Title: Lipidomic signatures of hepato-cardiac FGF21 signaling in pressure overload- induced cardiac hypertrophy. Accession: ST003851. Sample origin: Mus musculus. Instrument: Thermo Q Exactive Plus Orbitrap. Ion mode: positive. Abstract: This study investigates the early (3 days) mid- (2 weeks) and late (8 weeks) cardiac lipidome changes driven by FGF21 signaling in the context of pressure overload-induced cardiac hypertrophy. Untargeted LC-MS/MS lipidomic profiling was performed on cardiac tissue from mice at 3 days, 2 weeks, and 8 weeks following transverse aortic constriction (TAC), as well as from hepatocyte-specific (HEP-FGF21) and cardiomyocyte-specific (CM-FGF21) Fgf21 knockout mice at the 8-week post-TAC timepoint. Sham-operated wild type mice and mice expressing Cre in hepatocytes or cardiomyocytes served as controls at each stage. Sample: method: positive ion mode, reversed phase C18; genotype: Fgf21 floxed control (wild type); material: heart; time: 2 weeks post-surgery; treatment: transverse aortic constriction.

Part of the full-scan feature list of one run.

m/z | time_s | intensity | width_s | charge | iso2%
543.456 | 1126 | 9.4e4 | 112 | 1 | -
432.332 | 1126 | 8.8e4 | 152 | - | -
378.212 | 1126 | 8.7e4 | 145 | - | -
388.305 | 1126 | 7.7e4 | 127 | - | -
480.317 | 1126 | 7.3e4 | 132 | - | -
226.180 | 1127 | 1.9e5 | 291 | - | -
366.248 | 1127 | 1.5e5 | 184 | - | -
488.322 | 1127 | 1.5e5 | 186 | - | -
168.102 | 1127 | 1.5e5 | 172 | - | -
590.426 | 1127 | 1.5e5 | 165 | - | -
474.380 | 1127 | 1.1e5 | 142 | - | -
165.091 | 1127 | 8.8e4 | 149 | - | -
600.469 | 1127 | 8.4e4 | 144 | - | -
459.361 | 1127 | 8.4e4 | 82 | - | -
240.228 | 1127 | 8.3e4 | 101 | - | -
392.228 | 1127 | 6.8e4 | 122 | - | -
501.408 | 1128 | 1.0e6 | 125 | - | -
515.424 | 1128 | 8.7e5 | 125 | - | -
528.411 | 1128 | 3.7e5 | 238 | - | -
372.274 | 1128 | 1.7e5 | 203 | - | -
228.196 | 1128 | 1.4e5 | 171 | - | -
517.336 | 1128 | 9.3e4 | 121 | - | -
458.341 | 1128 | 9.0e4 | 72 | - | -
500.322 | 1128 | 7.6e4 | 133 | - | -
253.143 | 1128 | 7.5e4 | 127 | - | -
325.201 | 1128 | 7.2e4 | 105 | - | -
251.164 | 1128 | 6.9e4 | 109 | - | -
570.458 | 1128 | 1.5e5 | 170 | - | -
462.342 | 1128 | 8.8e4 | 153 | - | -
508.348 | 1128 | 8.7e4 | 137 | - | -
338.341 | 1129 | 4.3e5 | 67 | 1 | -
616.463 | 1129 | 3.0e5 | 159 | - | -
530.443 | 1129 | 1.4e5 | 136 | - | -
748.542 | 1129 | 1.4e5 | 159 | 1 | -
329.247 | 1129 | 1.3e5 | 105 | - | -
341.304 | 1129 | 1.3e5 | 194 | - | -
516.353 | 1129 | 1.0e5 | 153 | - | -
532.385 | 1129 | 8.8e4 | 139 | - | -
476.285 | 1129 | 7.2e4 | 123 | - | -
441.372 | 1129 | 6.8e4 | 75 | - | -
235.169 | 1130 | 7.9e4 | 125 | - | -
486.306 | 1130 | 7.2e4 | 122 | - | -
238.212 | 1131 | 2.4e5 | 127 | - | -
647.459 | 1131 | 2.1e5 | 182 | 1 | -
458.311 | 1131 | 1.4e5 | 154 | - | -
267.159 | 1131 | 1.1e5 | 162 | - | -
244.191 | 1131 | 8.9e4 | 135 | - | -
234.149 | 1131 | 7.8e4 | 148 | - | -
618.422 | 1131 | 6.9e4 | 91 | - | -
431.321 | 1131 | 6.8e4 | 40 | - | -
211.193 | 1132 | 1.4e6 | 127 | - | -
225.209 | 1132 | 1.4e6 | 125 | - | -
239.225 | 1132 | 5.9e5 | 121 | - | -
252.228 | 1132 | 2.6e5 | 123 | - | -
362.253 | 1132 | 2.4e5 | 222 | - | -
266.244 | 1132 | 1.5e5 | 105 | - | -
255.159 | 1132 | 8.0e4 | 120 | - | -
374.217 | 1132 | 7.7e4 | 142 | - | -
506.420 | 1132 | 7.0e4 | 106 | - | -
227.206 | 1132 | 4.6e5 | 125 | - | -
213.190 | 1132 | 4.4e5 | 127 | 1 | -
484.384 | 1132 | 3.8e5 | 238 | 1 | -
440.358 | 1132 | 3.6e5 | 333 | - | -
241.222 | 1132 | 1.9e5 | 123 | - | -
428.301 | 1132 | 1.2e5 | 170 | - | -
263.081 | 1132 | 1.0e5 | 35 | - | -
490.301 | 1132 | 9.9e4 | 166 | - | -
392.287 | 1132 | 9.6e4 | 137 | - | -
193.122 | 1132 | 9.2e4 | 152 | - | -
476.358 | 1132 | 7.3e4 | 111 | - | -
177.127 | 1132 | 6.7e4 | 125 | - | -
445.120 | 1133 | 1.2e5 | 13 | - | -
371.101 | 1133 | 9.7e4 | 14 | - | -
155.107 | 1133 | 8.0e4 | 135 | - | -
227.200 | 1133 | 7.5e4 | 138 | - | -
460.290 | 1134 | 1.6e5 | 209 | - | -
212.197 | 1134 | 1.5e5 | 114 | - | -
237.148 | 1134 | 9.4e4 | 138 | - | -
699.596 | 1134 | 7.6e4 | 77 | - | -
548.343 | 1134 | 7.4e4 | 121 | - | -
472.291 | 1134 | 6.8e4 | 111 | - | -
358.259 | 1135 | 1.9e5 | 236 | - | -
617.467 | 1135 | 1.0e5 | 153 | - | -
419.283 | 1135 | 7.2e4 | 129 | - | -
226.212 | 1136 | 1.7e5 | 114 | - | -
329.105 | 1136 | 8.1e4 | 19 | - | -
456.296 | 1136 | 6.7e4 | 96 | - | -
473.264 | 1138 | 5.5e5 | 4 | 1 | -
167.118 | 1138 | 3.4e5 | 227 | - | -
286.310 | 1138 | 2.8e5 | 207 | 1 | -
230.248 | 1138 | 2.6e5 | 231 | - | -
258.279 | 1138 | 2.2e5 | 174 | - | -
369.428 | 1138 | 2.0e5 | 223 | - | -
443.305 | 1138 | 2.0e5 | 7 | - | -
185.165 | 1138 | 1.2e5 | 9 | - | -
272.258 | 1138 | 1.1e5 | 163 | - | -
195.186 | 1138 | 1.1e5 | 163 | - | -
245.165 | 1138 | 1.1e5 | 140 | - | -
298.222 | 1138 | 8.8e4 | 21 | - | -
246.243 | 1138 | 8.6e4 | 161 | - | -
157.170 | 1138 | 8.5e4 | 19 | - | -
457.320 | 1138 | 7.7e4 | 5 | - | -
243.019 | 1138 | 7.2e4 | 8 | - | -
346.310 | 1138 | 1.1e6 | 6 | 1 | -
486.503 | 1138 | 9.0e5 | 8 | 1 | -
514.535 | 1138 | 8.5e5 | 41 | 1 | -
458.471 | 1138 | 6.8e5 | 6 | 1 | -
374.341 | 1138 | 4.7e5 | 6 | 1 | -
348.325 | 1138 | 4.0e5 | 7 | - | -
242.284 | 1138 | 3.3e5 | 161 | - | -
180.102 | 1138 | 2.7e5 | 8 | - | -
176.128 | 1138 | 2.6e5 | 10 | - | -
270.315 | 1138 | 2.5e5 | 86 | - | -
326.378 | 1138 | 2.4e5 | 8 | - | -
298.346 | 1138 | 2.4e5 | 6 | - | -
542.566 | 1138 | 2.2e5 | 17 | 1 | -
376.357 | 1138 | 1.8e5 | 4 | - | -
550.629 | 1138 | 1.7e5 | 198 | 1 | -
228.268 | 1138 | 1.4e5 | 6 | - | -
343.295 | 1138 | 1.3e5 | 6 | - | -
312.362 | 1138 | 1.0e5 | 6 | - | -
256.300 | 1138 | 9.7e4 | 129 | - | -
400.378 | 1138 | 9.0e4 | 125 | - | -
251.233 | 1138 | 8.4e4 | 6 | - | -
342.248 | 1138 | 8.3e4 | 6 | - | -
284.331 | 1140 | 3.3e5 | 7 | - | -
365.105 | 1140 | 1.3e5 | 6 | - | -
176.139 | 1140 | 1.2e5 | 6 | - | -
251.196 | 1140 | 1.0e5 | 6 | - | -
231.218 | 1142 | 1.2e6 | 5 | 1 | -
261.228 | 1142 | 5.9e5 | 5 | - | -
305.148 | 1142 | 4.1e5 | 10 | 1 | 40
210.196 | 1142 | 2.9e5 | 21 | 1 | -
213.207 | 1142 | 2.4e5 | 5 | - | -
215.223 | 1142 | 2.3e5 | 5 | - | -
197.176 | 1142 | 2.3e5 | 7 | - | -
267.228 | 1142 | 2.0e5 | 8 | - | -
219.218 | 1142 | 1.8e5 | 5 | - | -
265.144 | 1142 | 1.6e5 | 5 | - | -
204.220 | 1142 | 1.3e5 | 5 | - | -
160.181 | 1142 | 1.3e5 | 6 | - | -
261.131 | 1142 | 1.0e5 | 31 | - | -
157.134 | 1142 | 7.8e4 | 9 | - | -
267.143 | 1142 | 7.6e4 | 5 | - | -
290.218 | 1142 | 6.8e4 | 5 | - | -
259.143 | 1142 | 6.8e4 | 10 | - | -
430.914 | 1144 | 8.2e5 | 10 | 1 | -
362.926 | 1144 | 6.5e5 | 11 | - | -
498.902 | 1144 | 5.1e5 | 9 | 1 | -
566.889 | 1144 | 4.4e5 | 9 | 1 | -
702.864 | 1144 | 3.2e5 | 7 | 1 | -
158.964 | 1144 | 3.2e5 | 12 | - | -
634.877 | 1144 | 3.1e5 | 6 | - | -
164.128 | 1144 | 2.6e5 | 13 | - | -
157.108 | 1144 | 2.2e5 | 10 | - | -
770.852 | 1144 | 2.0e5 | 6 | - | -
242.925 | 1144 | 1.6e5 | 9 | - | -
838.839 | 1144 | 1.4e5 | 7 | - | -
294.939 | 1144 | 1.4e5 | 13 | - | -
608.877 | 1144 | 1.3e5 | 7 | - | -
420.885 | 1144 | 1.2e5 | 10 | - | -
446.888 | 1144 | 1.1e5 | 7 | - | -
447.904 | 1144 | 1.0e5 | 10 | - | -
352.897 | 1144 | 1.0e5 | 10 | - | -
556.861 | 1144 | 9.8e4 | 8 | - | -
162.160 | 1144 | 9.4e4 | 7 | - | -
378.900 | 1144 | 8.8e4 | 9 | - | -
540.890 | 1144 | 8.6e4 | 9 | - | -
906.827 | 1144 | 8.5e4 | 5 | - | -
488.873 | 1144 | 8.4e4 | 13 | - | -
379.916 | 1144 | 7.3e4 | 19 | - | -
174.160 | 1145 | 2.0e5 | 9 | - | -
208.087 | 1145 | 1.7e5 | 10 | - | -
172.094 | 1145 | 1.4e5 | 26 | - | -
210.085 | 1145 | 8.2e4 | 10 | - | -
164.921 | 1146 | 1.0e5 | 18 | - | -
186.196 | 1146 | 7.3e4 | 24 | - | -
173.201 | 1147 | 2.2e5 | 19 | - | -
248.090 | 1149 | 1.6e5 | 4 | - | -
184.986 | 1149 | 1.4e5 | 3 | - | -
335.163 | 1149 | 1.3e5 | 4 | - | -
321.147 | 1149 | 1.1e5 | 4 | - | -
379.014 | 1149 | 8.7e4 | 4 | - | -
217.105 | 1151 | 2.3e5 | 43 | - | -
214.228 | 1151 | 1.0e5 | 24 | - | -
453.167 | 1157 | 9.3e4 | 35 | - | -
156.042 | 1159 | 2.9e5 | 35 | - | -
195.123 | 1171 | 1.4e5 | 34 | - | -
195.123 | 1191 | 1.5e5 | 16 | - | -
195.123 | 1195 | 1.4e5 | 3 | - | -
